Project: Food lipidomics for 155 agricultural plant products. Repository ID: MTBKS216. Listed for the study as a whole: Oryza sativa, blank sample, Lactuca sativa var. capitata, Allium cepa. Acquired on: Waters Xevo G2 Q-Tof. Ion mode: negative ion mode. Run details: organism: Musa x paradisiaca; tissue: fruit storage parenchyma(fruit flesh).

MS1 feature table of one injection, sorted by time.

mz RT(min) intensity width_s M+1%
261.8925 1.83 7.3e2 16 -
700.3823 1.84 4.2e2 3 -
299.8641 1.84 3.2e2 5 -
257.8162 1.85 7.0e2 2 -
187.8589 1.85 3.2e2 3 -
320.7137 1.85 3.9e2 6 -
561.3250 1.85 2.1e2 3 -
699.3893 1.86 5.2e2 2 -
142.8843 1.86 2.7e2 7 -
160.8406 1.86 4.5e2 6 -
160.8332 1.86 2.4e2 2 -
653.3850 1.86 2.0e2 1 -
299.8724 1.87 3.5e2 2 -
561.3135 1.87 3.2e2 2 -
146.9380 1.87 2.1e2 3 -
322.7178 1.88 5.8e2 2 -
564.3291 1.88 4.2e2 1 -
259.8214 1.88 2.4e2 4 -
303.9383 1.88 6.8e2 3 -
320.7183 1.88 4.3e2 3 -
144.9194 1.88 2.1e2 2 -
263.8885 1.89 4.9e2 5 -
106.0382 1.89 2.2e2 2 -
144.8829 1.89 6.0e2 2 -
187.8629 1.89 4.4e2 2 -
136.0530 1.89 2.5e2 4 -
566.3554 1.90 6.0e2 1 -
144.8773 1.90 4.8e2 2 -
134.0356 1.90 2.0e2 2 -
257.8170 1.91 5.9e2 2 -
480.3077 1.91 4.6e2 2 -
199.8048 1.91 4.6e2 7 -
301.8597 1.91 2.6e2 2 -
223.8409 1.92 3.0e2 2 -
557.3197 1.92 2.9e2 5 -
134.8964 1.92 2.5e2 2 -
162.8382 1.92 5.7e2 3 -
297.8680 1.92 5.3e2 5 -
530.3009 1.92 2.4e2 3 -
255.8218 1.93 7.3e2 5 -
158.9751 1.93 4.2e2 3 -
320.7135 1.93 4.0e2 3 -
905.5624 1.93 2.0e2 4 -
324.7126 1.94 3.9e2 3 -
485.2777 1.94 2.8e2 2 -
164.8386 1.94 2.0e2 4 -
160.8429 1.95 5.7e2 4 -
566.3503 1.95 7.0e2 3 -
320.7206 1.95 3.6e2 1 -
134.0348 1.95 2.2e2 3 -
148.0515 1.96 3.9e2 1 -
133.0139 1.96 3.6e2 3 -
261.8896 1.97 4.5e2 2 -
189.8591 1.97 3.0e2 2 -
142.8812 1.97 3.1e2 6 -
305.9365 1.97 2.2e2 1 -
146.9617 1.97 2.2e2 2 -
567.3492 1.97 2.9e2 2 -
303.9377 1.97 2.6e2 5 -
144.8821 1.98 3.5e2 1 -
318.7142 1.98 3.3e2 5 -
107.0234 1.98 4.2e2 2 -
121.0411 1.99 2.5e2 5 -
506.3206 1.99 2.1e2 2 -
341.9124 2.00 2.5e2 3 -
339.9145 2.00 2.0e2 3 -
158.9800 2.00 3.2e2 2 -
318.7211 2.00 2.4e2 2 -
178.9751 2.00 2.2e2 2 -
255.8208 2.00 5.9e2 3 -
187.8599 2.01 2.8e2 4 -
144.8852 2.01 4.0e2 2 -
132.0183 2.01 3.5e2 3 -
225.7996 2.01 2.2e2 2 -
320.7146 2.02 5.1e2 3 -
144.9186 2.02 2.2e2 2 -
160.8413 2.03 4.3e2 5 -
299.2030 2.03 4.0e2 3 -
162.8379 2.04 5.9e2 3 -
324.7167 2.04 4.7e2 3 -
133.0175 2.04 2.1e2 2 -
142.8795 2.04 3.6e2 3 -
567.3447 2.04 6.0e2 2 -
158.9744 2.04 5.6e2 7 -
322.7145 2.05 5.8e2 8 -
144.8778 2.05 3.8e2 2 -
144.9223 2.06 2.5e2 1 -
144.8813 2.07 4.4e2 2 -
671.4723 2.07 4.2e2 2 -
540.3483 2.07 3.7e2 2 -
566.3559 2.07 3.4e2 2 -
123.0534 2.07 2.0e2 3 -
141.8681 2.07 1.9e2 3 -
134.8961 2.09 3.1e2 1 -
116.0279 2.09 2.3e2 2 -
225.7935 2.09 3.8e2 1 -
121.0389 2.09 2.1e2 2 -
255.8202 2.10 7.4e2 2 -
210.9529 2.10 2.1e2 3 -
320.7197 2.10 4.3e2 2 -
160.8420 2.11 5.2e2 5 -
297.8725 2.11 3.1e2 5 -
257.8164 2.11 6.6e2 2 -
223.8440 2.11 2.8e2 1 -
182.8334 2.12 2.1e2 3 -
259.8180 2.12 4.0e2 3 -
261.8899 2.12 3.9e2 8 -
671.4644 2.12 2.8e2 2 -
341.0529 2.12 2.1e2 2 -
320.7152 2.12 4.9e2 2 -
144.9227 2.12 2.4e2 5 -
263.8905 2.13 5.0e2 3 -
142.8808 2.13 3.8e2 3 -
303.9422 2.13 2.8e2 6 -
162.8381 2.14 3.8e2 5 -
195.8135 2.14 7.1e2 4 -
109.0417 2.14 6.0e2 6 -
493.3009 2.14 4.8e2 5 -
299.2025 2.14 2.2e2 9 -
628.3663 2.16 5.2e2 4 -
724.3516 2.16 4.5e2 6 -
493.2907 2.16 4.4e2 6 -
146.9676 2.16 2.2e2 3 -
133.0148 2.17 6.0e2 5 -
1176.7548 2.17 4.5e2 5 -
602.3398 2.17 4.1e2 3 -
624.3810 2.19 2.5e2 3 -
1192.7283 2.19 2.1e2 2 -
601.3447 2.19 5.2e2 4 -
199.8086 2.19 3.9e2 5 -
297.8678 2.19 2.7e2 5 -
153.8657 2.22 2.8e2 3 -
144.8819 2.23 4.4e2 2 -
320.7177 2.23 4.2e2 6 -
116.0263 2.23 3.2e2 2 -
613.3931 2.23 3.1e2 4 -
191.0214 2.23 3.3e2 3 -
257.8185 2.24 6.4e2 7 -
255.8205 2.24 5.2e2 5 -
263.8909 2.24 3.2e2 2 -
121.0425 2.24 3.1e2 2 -
121.0372 2.24 3.1e2 4 -
107.0242 2.24 2.5e2 2 -
259.8223 2.24 2.0e2 4 -
320.7111 2.25 7.2e2 3 -
724.3506 2.25 4.6e2 1 -
671.4637 2.25 1.9e2 1 -
119.0246 2.25 3.0e2 2 -
101.9336 2.26 2.2e2 2 -
259.8149 2.26 4.8e2 2 -
299.8652 2.27 4.8e2 5 -
671.4735 2.27 3.1e2 3 -
157.9340 2.27 2.4e2 1 -
255.8255 2.28 5.9e2 3 -
297.8716 2.28 4.0e2 2 -
144.9259 2.28 3.6e2 4 -
261.8930 2.28 5.6e2 3 -
133.0175 2.28 4.0e2 2 -
116.9301 2.28 3.2e2 2 -
695.4639 2.29 2.7e2 1 -
187.8634 2.29 2.5e2 7 -
341.9131 2.29 2.5e2 2 -
303.9374 2.30 2.1e2 3 -
187.8569 2.30 4.1e2 2 -
137.0081 2.30 2.6e2 1 -
217.8518 2.30 2.3e2 3 -
133.0094 2.30 2.0e2 3 -
107.0225 2.31 2.0e2 4 -
662.3207 2.31 2.2e2 1 -
299.2064 2.32 5.4e2 3 -
119.0214 2.32 2.1e2 3 -
263.8902 2.33 6.3e2 3 -
341.0528 2.33 2.3e2 3 -
320.7186 2.34 5.5e2 2 -
107.0261 2.34 2.1e2 3 -
160.8461 2.36 4.2e2 4 -
225.8013 2.36 3.1e2 4 -
379.1551 2.36 2.7e2 5 -
187.8622 2.36 2.5e2 6 -
144.9224 2.37 4.9e2 2 -
441.0692 2.37 3.7e2 3 -
136.0511 2.37 3.0e2 7 -
406.1503 2.38 5.7e2 5 -
500.0705 2.38 3.2e2 3 -
191.0245 2.38 2.0e2 5 -
133.0156 2.39 3.9e2 4 -
223.8418 2.39 3.1e2 3 -
106.0394 2.42 3.8e2 2 -
406.1398 2.42 4.0e2 5 -
169.8770 2.42 2.2e2 3 -
99.9235 2.43 2.6e2 3 -
144.8784 2.43 2.1e2 2 -
480.3131 2.43 4.8e2 2 -
324.7192 2.44 2.3e2 2 -
697.4830 2.45 2.7e2 2 -
257.8207 2.45 7.4e2 6 -
136.0531 2.45 2.5e2 3 -
299.8649 2.46 3.4e2 2 -
320.7140 2.46 6.7e2 1 -
160.8421 2.46 5.2e2 2 -
